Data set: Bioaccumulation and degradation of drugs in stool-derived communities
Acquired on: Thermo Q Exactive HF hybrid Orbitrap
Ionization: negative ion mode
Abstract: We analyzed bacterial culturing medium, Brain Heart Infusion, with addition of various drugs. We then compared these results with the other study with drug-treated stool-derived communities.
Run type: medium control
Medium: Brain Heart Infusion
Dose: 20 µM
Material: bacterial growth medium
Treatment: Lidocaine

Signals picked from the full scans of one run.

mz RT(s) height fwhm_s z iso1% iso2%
133.027 174 3.0e5 2 - - -
405.071 174 2.7e5 3 - - -
166.965 174 2.5e5 3 - - -
336.168 174 2.3e5 2 - - -
198.991 174 1.8e5 2 - - -
329.195 174 1.8e5 3 - - -
400.231 174 1.7e5 4 - - -
273.121 174 1.6e5 3 - - -
537.063 174 7.1e5 2 - - -
415.124 174 3.7e5 2 - - -
301.044 174 3.3e5 2 - - -
373.066 174 3.2e5 2 - - -
279.018 174 1.7e5 2 - - -
142.974 175 1.6e6 2 - - -
483.294 175 1.5e6 2 1 20 -
322.045 175 1.3e6 2 1 14 -
196.950 175 1.3e6 2 - - -
342.144 175 8.6e5 2 - - -
443.632 175 6.9e5 2 2 35 -
257.126 175 6.2e5 3 - - -
308.162 175 6.0e5 2 - - -
189.051 175 5.5e5 2 - - -
294.928 175 4.8e5 2 - - -
257.114 175 4.6e5 2 - - -
264.147 175 4.4e5 2 - - -
158.925 175 4.3e5 2 - - -
581.271 175 4.3e5 2 - - -
178.940 175 3.7e5 2 - - -
301.188 175 3.7e5 4 - - -
488.877 175 3.4e5 2 - - -
210.962 175 3.4e5 2 - - -
371.157 175 3.1e5 3 - - -
355.103 175 2.6e5 2 - - -
370.150 175 2.4e5 2 - - -
204.015 175 2.2e5 2 - - -
364.066 175 1.7e5 2 - - -
310.152 175 1.7e5 2 - - -
588.111 175 1.4e5 2 - - -
698.312 175 1.3e5 3 - - -
303.131 175 7.6e5 3 - - -
202.083 175 6.8e5 3 - - -
420.022 175 4.3e5 2 - - -
401.108 175 4.0e5 2 - - -
164.956 175 3.2e5 3 - - -
412.113 175 2.9e5 2 - - -
331.055 175 2.9e5 2 - - -
272.089 175 2.8e5 2 - - -
332.110 175 2.7e5 4 - - -
376.137 175 2.6e5 2 - - -
238.003 175 2.3e5 2 - - -
216.928 175 2.3e5 2 - - -
96.701 175 2.1e5 2 - - -
314.906 175 2.0e5 2 - - -
401.216 175 1.9e5 7 - - -
300.060 175 1.8e5 2 - - -
190.969 176 1.5e6 4 - - -
191.065 176 1.1e6 2 - - -
460.028 176 5.2e5 1 - - -
197.895 176 4.0e5 2 - - -
112.936 176 3.0e5 2 - - -
97.238 176 2.2e5 2 - - -
406.075 176 2.0e5 3 - - -
277.033 176 1.4e5 2 - - -
113.024 176 1.4e5 8 - - -
330.071 176 3.2e5 2 - - -
372.082 176 2.5e5 2 - - -
199.001 176 2.4e5 3 - - -
270.158 176 1.9e5 2 - - -
274.105 176 1.3e6 3 - - -
369.058 176 8.0e5 2 - - -
673.270 176 5.9e5 3 1 47 -
543.170 176 5.4e5 2 - - -
433.158 176 5.0e5 3 - - -
300.049 176 4.8e5 2 - - -
423.163 176 4.0e5 3 - - -
404.131 176 3.1e5 2 - - -
297.083 176 2.8e5 4 - - -
248.078 176 2.5e5 3 - - -
479.146 176 1.7e5 2 - - -
309.132 177 1.4e6 2 - - -
445.193 177 1.2e6 2 - - -
246.073 177 1.1e6 3 - - -
266.088 177 9.6e5 3 1 11 -
444.247 177 7.2e5 3 - - -
195.051 177 6.3e5 4 - - -
328.174 177 6.0e5 2 - - -
236.077 177 5.0e5 3 - - -
268.055 177 5.0e5 1 - - -
362.121 177 4.4e5 4 - - -
420.174 177 4.1e5 3 - - -
262.105 177 3.6e5 2 - - -
251.115 177 3.0e5 3 - - -
351.141 177 2.7e5 2 - - -
673.318 177 2.5e5 2 - - -
307.115 177 2.2e5 2 - - -
354.178 177 2.1e5 2 - - -
368.158 177 2.0e5 2 - - -
174.101 177 1.5e6 3 - - -
393.222 177 1.5e6 2 - - -
188.067 177 1.3e6 2 - - -
308.099 177 1.2e6 3 - - -
242.151 177 1.1e6 3 1 15 -
156.077 177 9.5e5 3 - - -
345.214 177 9.4e5 2 1 15 -
259.105 177 8.7e5 3 - - -
68.995 177 7.4e5 17 - - -
180.148 177 7.3e5 2 - - -
155.059 177 6.9e5 2 - - -
567.334 177 6.2e5 2 - - -
619.305 177 6.1e5 2 - - -
521.328 177 4.0e5 2 - - -
93.045 177 3.8e5 2 - - -
110.072 177 3.3e5 2 - - -
317.110 177 2.9e5 4 - - -
430.231 177 2.8e5 3 - - -
293.099 177 2.4e5 4 - - -
137.035 177 2.0e5 2 - - -
346.137 177 1.9e5 2 - - -
135.029 177 1.7e5 3 - - -
71.013 177 1.7e5 2 - - -
515.258 177 1.5e5 3 - - -
397.184 177 1.4e5 2 - - -
292.115 178 1.1e6 2 - - -
190.072 178 6.9e5 4 - - -
239.115 178 6.2e5 2 - - -
153.148 178 6.1e5 2 - - -
325.162 178 6.0e5 1 - - -
280.104 178 5.9e5 4 1 15 -
289.116 178 5.6e5 2 - - -
472.205 178 5.2e5 2 2 55 -
358.210 178 4.9e5 2 - - -
505.180 178 4.2e5 3 - - -
387.152 178 3.9e5 3 - - -
372.226 178 3.8e5 3 - - -
146.095 178 3.8e5 2 - - -
376.101 178 3.7e5 3 - - -
388.220 178 3.2e5 2 - - -
250.093 178 3.1e5 3 - - -
165.040 178 2.9e5 3 - - -
531.279 178 2.8e5 3 - - -
367.136 178 2.8e5 2 - - -
340.163 178 2.7e5 3 - - -
432.174 178 2.6e5 3 - - -
379.136 178 2.6e5 3 - - -
391.148 178 2.5e5 3 - - -
402.236 178 2.4e5 2 - - -
305.018 178 2.3e5 3 - - -
349.137 178 2.1e5 1 - - -
108.056 178 2.0e5 2 - - -
386.241 178 2.0e5 6 - - -
501.268 178 1.7e5 2 - - -
487.253 178 1.7e5 5 - - -
441.211 178 1.6e5 2 - - -
429.247 178 1.6e5 2 - - -
132.923 178 1.4e5 7 - - -
243.062 178 1.4e6 2 - - -
211.083 178 1.3e6 2 - - -
215.067 178 1.1e6 2 - - -
171.041 178 9.7e5 2 - - -
287.173 178 9.3e5 2 - - -
116.928 178 9.2e5 14 - - -
388.148 178 7.5e5 2 - - -
290.100 178 6.4e5 3 - - -
406.220 178 6.1e5 3 - - -
320.110 178 6.1e5 3 - - -
337.125 178 5.8e5 3 1 20 -
162.040 178 5.2e5 3 - - -
361.137 178 5.0e5 3 - - -
460.242 178 4.5e5 2 1 23 -
359.194 178 4.4e5 3 - - -
492.294 178 4.2e5 2 1 28 -
382.174 178 4.0e5 2 - - -
61.987 178 3.9e5 7 - - -
331.126 178 3.6e5 3 - - -
296.137 178 3.6e5 1 - - -
326.147 178 3.2e5 2 - - -
248.089 178 3.0e5 2 - - -
357.104 178 2.6e5 2 - - -
276.084 178 2.5e5 4 - - -
367.174 178 2.4e5 2 - - -
444.174 178 2.2e5 2 - - -
474.257 178 2.2e5 4 - - -
420.235 178 2.1e5 2 - - -
485.201 178 1.9e5 6 - - -
371.205 178 1.6e5 1 - - -
459.258 178 1.5e5 2 - - -
378.152 178 1.5e5 2 - - -
408.199 178 1.5e5 2 - - -
473.273 178 1.4e5 2 - - -
206.067 178 1.3e5 5 - - -
394.147 178 1.3e5 2 - - -
244.141 179 1.5e6 2 1 8 -
460.224 179 7.2e5 2 1 21 -
497.102 179 4.4e5 2 1 19 -
245.089 179 4.0e5 2 - - -
365.121 179 3.5e5 3 - - -
395.131 179 2.7e5 3 - - -
318.095 179 2.3e5 2 - - -
390.116 179 2.2e5 2 - - -
403.147 179 1.6e5 2 - - -
